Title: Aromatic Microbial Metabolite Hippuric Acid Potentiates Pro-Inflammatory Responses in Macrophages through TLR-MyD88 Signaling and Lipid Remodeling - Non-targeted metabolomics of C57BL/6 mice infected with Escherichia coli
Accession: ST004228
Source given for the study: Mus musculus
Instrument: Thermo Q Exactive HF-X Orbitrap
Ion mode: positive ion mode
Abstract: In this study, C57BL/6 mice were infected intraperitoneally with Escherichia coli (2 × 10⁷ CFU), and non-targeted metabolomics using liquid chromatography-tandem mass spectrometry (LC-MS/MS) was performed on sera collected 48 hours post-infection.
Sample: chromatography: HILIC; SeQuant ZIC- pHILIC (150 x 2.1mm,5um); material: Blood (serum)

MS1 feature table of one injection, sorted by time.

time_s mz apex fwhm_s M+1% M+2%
267 58.065 1.1e5 24 - -
268 126.103 1.1e5 32 - -
269 124.097 3.3e6 44 - -
269 73.065 1.9e6 131 - -
269 83.049 1.6e6 18 6 -
269 160.097 4.7e5 25 - -
269 159.063 4.1e5 16 - -
269 138.113 2.3e5 91 - -
269 187.133 1.4e5 84 - -
269 87.064 1.4e5 48 - -
269 349.093 1.1e5 12 - -
269 239.165 1.1e5 8 - -
271 154.108 4.6e6 19 5 -
271 101.060 3.5e6 23 - -
271 119.071 3.2e6 17 5 -
271 423.184 6.3e5 143 - -
271 280.144 3.9e5 15 - -
271 257.085 3.0e5 22 - -
271 82.065 1.9e5 40 - -
271 219.196 1.4e5 142 - -
271 433.332 1.4e5 177 - -
271 236.223 1.2e5 122 - -
271 318.155 1.2e5 34 - -
271 273.185 1.1e5 11 - -
271 246.171 1.1e5 19 - -
272 80.050 1.3e6 254 - -
272 137.078 1.3e5 15 - -
272 344.118 1.2e5 22 - -
273 147.113 1.5e5 33 - -
273 297.171 1.4e5 17 - -
273 200.129 1.2e5 102 - -
274 281.141 1.7e6 14 10 -
274 342.203 5.4e5 251 - -
274 312.183 2.3e5 24 - -
274 263.130 2.2e5 11 - -
274 303.123 2.0e5 12 - -
274 263.037 1.6e5 19 - -
274 212.121 1.5e5 16 - -
274 401.145 1.4e5 10 - -
274 295.156 1.3e5 17 - -
